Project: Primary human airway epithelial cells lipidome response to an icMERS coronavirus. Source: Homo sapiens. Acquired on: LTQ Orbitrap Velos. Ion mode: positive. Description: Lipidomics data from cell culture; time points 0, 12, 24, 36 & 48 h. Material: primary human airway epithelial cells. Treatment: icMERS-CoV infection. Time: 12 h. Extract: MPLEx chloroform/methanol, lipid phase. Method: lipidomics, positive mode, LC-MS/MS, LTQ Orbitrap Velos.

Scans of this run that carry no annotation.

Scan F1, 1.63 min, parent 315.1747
117.0435   999
121.1332   51
183.0485   23
193.1395   206
195.2026   119
219.2215   28
227.2776   24
241.3017   20
254.9849   81
269.2502   39
271.0285   36
273.2609   28
279.1909   23
297.2429   310

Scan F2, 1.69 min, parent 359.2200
105.1108   88
123.0774   86
145.1422   26
164.8918   33
181.0393   91
197.1530   29
213.2634   51
220.1013   30
227.1602   55
253.7276   32
255.0503   36
260.9493   94
271.1104   92
289.0193   31
295.2840   55
297.0134   43
299.0813   219
299.9586   155
301.3491   43
303.1654   76
313.2162   62
314.9059   157
315.8606   57
318.1803   151
323.2328   60
324.2146   50
341.1816   999
342.1937   270

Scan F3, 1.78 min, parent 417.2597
117.9712   90
169.0904   134
211.1789   67
221.1842   104
285.0562   74
293.1854   126
301.2162   63
317.2456   76
319.1063   73
323.2840   99
329.0158   101
354.1314   147
355.2042   76
355.9943   57
356.9707   326
357.9625   146
359.0190   115
369.0087   108
372.7706   181
375.0175   58
375.9996   105
376.9204   174
381.2707   187
382.1932   226
399.2079   999
400.1106   291
401.2024   164
408.3393   74

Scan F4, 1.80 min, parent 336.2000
95.0124   56
101.0176   82
115.1422   73
123.1640   86
137.0730   54
153.0616   116
155.1994   63
159.0344   71
164.1490   62
222.1416   173
227.0820   104
228.9569   69
232.0845   88
234.1895   49
238.0373   78
256.9604   51
261.0887   122
267.2034   54
276.2362   86
276.9946   91
278.1123   122
292.0490   161
294.9164   51
300.2926   211
301.1364   110
318.2212   999
319.1899   805
328.0145   144

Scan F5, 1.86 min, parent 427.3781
111.0483   63
129.0760   102
185.1068   158
203.1419   63
269.1627   999
271.0340   32
287.2000   203
295.2221   59
297.2057   107
315.2450   358
323.2224   26
355.0648   22
367.2272   73
383.2434   54
391.3104   29
397.3339   23
409.1876   151
410.0982   82

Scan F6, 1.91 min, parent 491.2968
306.0504   86
312.2548   63
335.1400   101
349.0967   75
358.1461   88
361.3650   77
386.1007   118
387.1692   73
389.7924   66
393.1705   72
403.1692   230
404.0201   115
404.9835   66
417.2660   198
426.9563   123
428.9334   139
430.0082   62
431.1422   248
433.2996   153
445.3072   85
446.3394   128
447.5266   276
450.0183   119
456.1809   129
468.9634   92
473.2405   999
474.2818   321
475.2484   72

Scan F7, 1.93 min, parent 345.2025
123.1128   166
169.1337   83
219.2636   65
225.0506   133
231.1949   153
239.2592   74
243.2658   75
245.0864   89
247.1290   80
248.1698   68
258.9389   72
261.2614   79
269.2977   78
271.2000   322
272.2437   58
283.1652   205
285.1011   258
286.0111   105
286.9032   100
298.0157   62
301.2028   122
303.2695   262
304.9324   131
309.3588   194
311.0703   70
326.7034   287
327.3110   999
328.1723   197

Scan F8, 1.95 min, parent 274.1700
239.1283   167
256.2010   155
257.1229   999

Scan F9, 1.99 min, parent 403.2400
197.1320   112
215.0711   93
259.2139   113
271.1526   154
273.2426   124
275.0841   78
282.2136   102
283.2343   393
299.1050   123
305.2056   82
325.3088   81
329.2125   212
331.2210   89
332.7629   104
340.2799   78
343.1313   197
344.1871   133
345.0951   90
350.2538   88
353.3765   223
359.1095   79
360.1368   155
366.4066   174
368.2955   339
372.9873   84
375.2919   229
385.3840   999
386.1838   693

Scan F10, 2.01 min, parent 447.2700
99.1286   37
141.1258   96
251.9252   22
289.2040   182
298.2506   25
307.2720   162
309.0727   51
317.0897   34
332.3405   21
343.1006   32
356.8941   33
361.1043   30
367.2056   43
375.8676   21
384.4241   68
387.1444   72
388.0260   31
395.0319   32
402.3273   45
403.3080   59
404.0293   25
405.0991   47
412.2783   33
426.8598   21
429.3367   379
430.3610   205
431.1513   999
438.4272   39

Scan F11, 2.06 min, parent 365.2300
81.0353   32
114.1175   31
115.0851   34
141.0649   27
152.9785   35
154.0855   35
185.0871   74
193.1369   26
211.0049   54
221.0774   86
226.0011   47
249.1015   48
255.0264   31
276.9529   24
278.1866   59
282.9974   31
291.1816   39
303.1972   56
305.0884   240
320.1609   54
321.1236   47
323.7858   26
329.3589   296
335.1923   35
339.9138   40
347.1204   999
348.2794   160
365.2294   159

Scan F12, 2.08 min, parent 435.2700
169.0353   100
211.0373   98
231.8983   64
241.1505   82
245.2165   49
253.0987   49
255.2945   91
287.1320   48
297.2058   40
305.2635   46
320.9962   467
321.9746   122
322.9375   999
325.0049   421
325.9707   92
337.0869   103
339.0900   64
361.3241   49
362.9691   69
370.3819   39
372.3859   134
373.1929   101
374.9059   253
390.2623   123
391.2751   78
399.4790   66
417.2467   914
418.2338   226

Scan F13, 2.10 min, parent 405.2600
193.0565   58
205.1524   62
207.2039   114
216.9751   68
269.1570   87
273.0387   58
281.1401   82
299.0990   71
305.1053   92
321.0239   70
322.0878   62
335.2359   71
342.7440   103
345.2090   237
346.1274   62
347.1081   291
347.9427   113
349.1279   76
358.2020   72
359.1597   126
360.3817   153
361.1498   108
363.2509   227
364.8964   150
369.2682   353
370.3420   191
387.2137   999
388.2612   950

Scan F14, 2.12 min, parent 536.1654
149.0448   475
167.0553   163
221.0840   99
223.0634   88
225.0424   28
239.0945   69
281.0511   501
299.0616   999
326.9659   35
341.0175   71
344.9760   192
355.0692   20
359.0283   159
415.0363   459
503.1083   32

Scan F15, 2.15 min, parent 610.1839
149.0447   163
167.0554   59
221.0840   233
225.0429   21
239.0946   172
266.9984   24
281.0510   115
285.0094   263
299.0615   224
344.9764   45
355.0696   999
373.0807   20
400.9843   95
415.0360   97
418.9952   82
489.0536   21

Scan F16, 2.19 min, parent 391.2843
113.1183   246
148.9837   679
167.1309   95
261.1004   188
279.1323   999
328.1547   22
328.9738   22
331.1374   25
347.4229   28
356.2523   21
373.2589   122
374.3057   48

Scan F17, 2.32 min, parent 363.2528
149.0255   211
175.1306   29
191.1218   26
193.1946   27
212.0648   26
217.0410   24
231.2312   23
233.1560   39
246.3032   58
247.1832   999
247.9773   34
265.0493   212
269.1631   30
275.1935   28
300.2723   38
301.1758   24
303.0983   85
305.0461   56
307.3440   43
317.0298   37
319.2373   50
328.2108   59
333.6895   52
335.0561   45
339.8052   30
345.1434   372
346.1306   305
355.2481   24

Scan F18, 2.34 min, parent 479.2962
121.1625   85
253.0039   97
293.2088   99
317.7574   164
334.2743   104
337.4150   103
351.0926   72
375.4355   77
381.0388   179
385.2561   127
388.3679   79
392.0338   76
406.2899   76
417.4261   100
419.1009   539
419.9987   94
421.2817   302
421.9781   80
434.0810   78
435.2050   243
435.8462   128
443.3988   255
445.3816   109
449.0850   73
451.3961   103
461.3231   999
462.2647   545
473.4164   159

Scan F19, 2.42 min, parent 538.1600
149.0448   686
150.0435   76
151.0412   174
167.0553   235
169.0515   80
221.0839   117
223.0662   90
225.0595   69
239.0938   64
281.0507   406
282.0514   201
283.0482   452
299.0615   775
300.0620   361
301.0585   999
328.9648   50
341.0160   42
343.0172   76
344.9751   82
345.9759   65
346.9736   258
359.0285   77
360.0296   49
361.0256   216
415.0359   96
416.0366   119
417.0345   759
505.1064   62

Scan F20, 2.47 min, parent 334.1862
97.0798   258
99.0259   159
101.0203   475
113.0865   267
115.1436   156
123.1489   193
131.0353   119
139.0821   88
155.1894   90
167.1557   193
169.0138   143
171.0640   279
171.8802   89
215.1420   154
240.9498   223
243.9770   243
246.2300   97
256.2002   79
261.7765   290
266.8479   78
274.2220   113
289.2798   280
290.1336   240
293.3060   88
299.2351   465
306.0552   96
316.3909   592
317.1964   999

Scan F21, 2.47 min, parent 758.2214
149.0450   509
167.0558   196
201.2525   31
203.7709   37
206.8785   31
218.1494   32
221.0841   381
225.0426   304
239.0941   239
281.0509   544
285.0102   139
299.0616   999
341.0172   330
344.9743   166
352.3996   30
355.0693   393
359.0278   602
415.0367   492
425.5032   28
429.0880   125
460.9476   50
475.0047   75
503.1103   38
514.2463   31
578.8342   36
583.0602   28
701.2602   30
718.4680   30

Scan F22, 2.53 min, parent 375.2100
109.1401   111
168.0028   96
203.2232   202
223.1191   62
239.2655   120
243.0499   101
249.2130   76
261.1720   124
263.0306   97
271.0233   101
273.1945   87
276.9596   135
295.1519   182
298.2368   108
311.3877   255
312.2378   130
313.2076   79
315.2502   87
315.9214   96
321.3456   151
329.2150   443
331.2775   242
334.3644   69
339.3382   154
340.2673   288
357.1533   999
358.2421   753
359.1090   130

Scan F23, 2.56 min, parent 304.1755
129.0470   56
160.1292   78
175.1030   623
214.1492   31
220.2036   182
224.2391   170
227.1250   151
228.2217   253
229.1173   104
230.0970   114
233.2007   105
241.1525   43
259.2105   183
267.9887   136
272.3309   71
276.2082   236
286.1993   482
287.1559   999
287.8511   23

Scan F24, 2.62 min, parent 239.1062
105.0340   61
111.0997   45
123.0944   65
125.1277   20
128.0612   31
131.0545   255
133.0853   154
137.1410   30
139.1661   24
141.1193   24
151.1642   27
155.1241   29
161.1551   49
175.1058   91
177.1345   85
179.1640   108
181.1455   123
193.0711   222
197.1688   70
197.8924   38
203.0395   127
211.1735   130
220.0813   101
221.1044   999
222.0918   79

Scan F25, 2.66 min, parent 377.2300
219.1658   29
225.1774   29
235.1057   47
239.1488   66
249.2259   35
275.2188   34
279.0436   44
299.3193   53
301.2686   54
313.2030   72
314.3336   38
317.1730   43
319.2094   38
321.0319   51
331.2419   125
332.2267   87
333.2277   44
335.1468   37
336.1934   29
341.2252   61
342.1765   106
345.1290   39
349.2443   81
359.2152   999
360.2599   260
368.0764   994
368.8089   550
377.2336   89

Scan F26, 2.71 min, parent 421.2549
291.1637   142
292.1626   172
319.1962   24
343.2282   39
358.2515   22
359.3237   31
360.2412   33
361.3735   23
363.2764   26
365.1767   27
375.2525   68
376.3072   34
377.1922   37
385.1788   83
386.2376   38
389.3242   22
393.3552   26
403.2773   606
404.2365   146
412.4210   999
413.2329   60
421.2506   73

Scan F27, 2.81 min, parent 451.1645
331.1300   34
387.2304   534
395.1502   999
406.2693   39
433.1840   501
434.2609   23
442.7310   54

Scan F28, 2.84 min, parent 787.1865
183.9978   499
193.0505   96
577.5162   55
601.6034   698
602.6449   919
603.7127   62
605.7119   149
631.8268   59
632.7540   465
633.7348   440
687.5752   51
688.6500   133
689.7847   84
705.5409   60
706.4783   69
723.7382   58
724.5165   54
726.2794   81
742.6290   53
743.6385   77
751.6212   92
752.5494   118
768.7473   410
769.4994   999
770.5057   265
775.0968   81
776.0872   63
778.7729   89

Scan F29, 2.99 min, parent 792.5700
605.6658   144
606.6506   230
607.6650   999
608.4954   28
774.5040   69

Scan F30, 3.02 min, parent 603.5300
161.1304   73
247.2485   146
263.2447   95
265.2200   999
319.3632   265
321.3410   277
339.3420   86
341.3770   758
478.7982   75
481.3953   79
487.4077   88
489.7315   70
529.6536   155
532.6467   70
540.3839   70
541.3961   70
547.3781   149
558.4047   106
559.6145   108
567.3674   160
568.3973   279
569.2369   89
573.1381   89
581.6163   70
585.4009   888
586.4072   694
587.5203   94
594.1337   76

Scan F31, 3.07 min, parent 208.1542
69.0305   24
69.9995   62
72.0999   36
87.0853   29
96.1248   127
121.1102   59
126.1219   779
126.8854   53
132.1492   175
133.0413   41
146.1236   807
147.0505   26
148.0858   70
150.1839   999
165.1920   91
166.1025   79
180.1300   380
180.8407   35
189.2101   93
190.1229   495
191.1681   44

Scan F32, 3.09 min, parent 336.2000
95.1257   92
97.1149   157
99.1071   89
101.1111   160
111.0266   77
113.0990   122
115.0846   262
123.1363   326
131.1116   98
137.0799   74
141.0947   76
143.1140   68
157.1010   129
169.0309   245
178.9711   77
243.1037   86
251.1470   84
261.1605   151
269.2238   180
276.2008   122
278.2129   152
283.2278   77
285.1817   150
291.1733   116
301.2157   342
304.2842   127
318.2674   999
319.1781   904

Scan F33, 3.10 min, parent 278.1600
94.9179   303
117.0045   359
123.0415   647
164.1067   999
174.1434   461
205.0767   317
214.1274   318
261.8055   326
276.0341   369

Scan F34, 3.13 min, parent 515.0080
104.9924   377
186.9953   999
268.9984   552

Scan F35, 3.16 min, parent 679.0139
104.9923   109
186.9953   436
268.9985   999

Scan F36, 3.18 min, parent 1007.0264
515.0359   25
679.0955   108
761.0582   67
841.5460   22
843.0657   999
925.1060   265

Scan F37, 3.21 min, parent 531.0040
104.9923   126
120.9662   50
144.9846   184
186.9953   285
202.9690   148
203.0648   37
226.9876   999
268.9982   278
284.9721   61
308.9901   24

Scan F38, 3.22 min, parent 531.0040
367.0479   47
433.0978   24
449.0034   204
472.4322   25
473.0705   314
486.2092   46
487.0721   999

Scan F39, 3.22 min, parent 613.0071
104.9924   111
120.9661   57
144.9846   111
186.9953   311
202.9690   158
203.0654   43
226.9877   999
268.9987   410
284.9727   111
308.9915   37
357.0641   25
390.9930   28

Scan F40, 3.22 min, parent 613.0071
355.2242   23
357.1169   43
449.0216   130
515.1118   27
531.0461   241
555.0835   378
569.0490   999

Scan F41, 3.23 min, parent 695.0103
104.9926   62
120.9659   53
128.9538   65
144.9848   58
186.9952   186
202.9691   117
223.8503   21
226.9879   999
268.9985   617
284.9723   205
292.9593   24
308.9897   70
318.9982   21
390.9941   102
514.9901   26
528.1201   24

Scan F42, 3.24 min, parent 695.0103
487.1354   23
515.1088   29
530.4183   24
531.0540   317
613.1766   79
635.5154   24
637.0223   409
649.4846   30
651.0488   999

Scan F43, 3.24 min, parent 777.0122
311.2308   34
367.3252   25
383.2154   38
423.4427   26
447.3785   26
487.1562   29
489.3025   30
531.2587   29
569.0837   45
589.2338   33
601.3690   35
613.1348   243
616.7914   27
629.4615   30
637.3340   25
646.4930   26
695.1606   193
711.1572   25
716.6375   28
718.2472   99
719.1302   400
731.5829   73
733.1456   999
737.4113   25
745.5171   25
748.3628   50
759.6292   39
760.6530   24

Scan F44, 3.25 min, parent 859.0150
397.3596   54
469.3083   70
489.3582   81
505.4659   65
513.2719   59
525.2633   144
528.4243   53
534.2937   59
539.2967   93
557.4038   125
607.4947   70
642.3448   71
651.1251   64
673.5455   61
675.8715   118
695.0457   107
775.1256   65
776.0668   136
777.2506   248
784.3958   91
799.8605   96
801.0304   107
810.5685   82
814.9980   999
827.5393   238
837.6473   69
841.6122   492
842.6311   137

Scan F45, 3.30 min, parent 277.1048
60.0795   137
95.1161   49
129.0539   149
131.0319   48
151.0891   77
155.1813   54
160.0549   121
163.1643   85
167.0328   92
170.0650   125
171.0746   81
177.1920   61
181.1790   178
195.2331   336
203.0581   476
207.1415   154
213.2216   194
215.1375   111
219.2133   269
231.1728   232
233.1924   52
235.2621   94
241.2449   294
242.0470   141
258.2221   140
259.2381   999
260.1450   220
262.9675   170

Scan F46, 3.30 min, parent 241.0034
91.0633   500
104.9923   999
106.8998   601
116.9427   425
123.1159   773
174.9407   425
181.1711   509
187.0958   480
190.9722   511
200.8617   519
209.0804   926
217.0786   463

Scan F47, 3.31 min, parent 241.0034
77.0389   90
90.1077   43
104.9341   101
121.9417   28
125.0318   33
134.0283   260
135.1799   387
137.1596   58
142.9469   54
145.0156   73
159.0971   482
167.1356   93
169.2200   58
178.1338   92
181.1223   209
182.2155   117
183.0484   74
185.2322   28
194.0309   53
196.1024   264
197.1479   197
199.1457   54
205.1782   392
209.1161   270
222.1157   36
223.1462   999
224.2313   83
226.9729   708

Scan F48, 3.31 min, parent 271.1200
104.9922   37
123.0412   23
128.9534   999
197.0782   79

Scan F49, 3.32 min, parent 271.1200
99.1365   48
101.1099   30
123.1193   117
125.0608   112
128.9443   147
137.0528   127
141.1196   60
155.1322   79
163.1642   37
165.0209   41
169.1752   35
171.1211   101
172.0985   33
181.0989   110
183.1017   47
187.1591   39
189.0611   122
197.0394   999
198.2195   38
201.1484   52
203.0466   42
213.0694   95
216.0329   54
225.2282   180
225.8634   32
239.1029   59
253.2534   559
254.1964   56

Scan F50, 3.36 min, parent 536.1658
149.0449   485
167.0555   171
221.0841   89
223.0636   96
225.0428   34
239.0949   68
281.0512   530
299.0618   999
326.9647   42
341.0180   68
344.9763   203
355.0706   23
359.0284   174
415.0365   450
503.1077   26

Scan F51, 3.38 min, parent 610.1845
128.9534   21
149.0448   158
167.0554   51
221.0841   240
225.0430   20
239.0947   169
266.9987   25
281.0510   104
285.0095   278
299.0616   216
344.9757   49
355.0696   999
373.0795   22
400.9847   105
415.0361   100
418.9952   79
489.0544   22
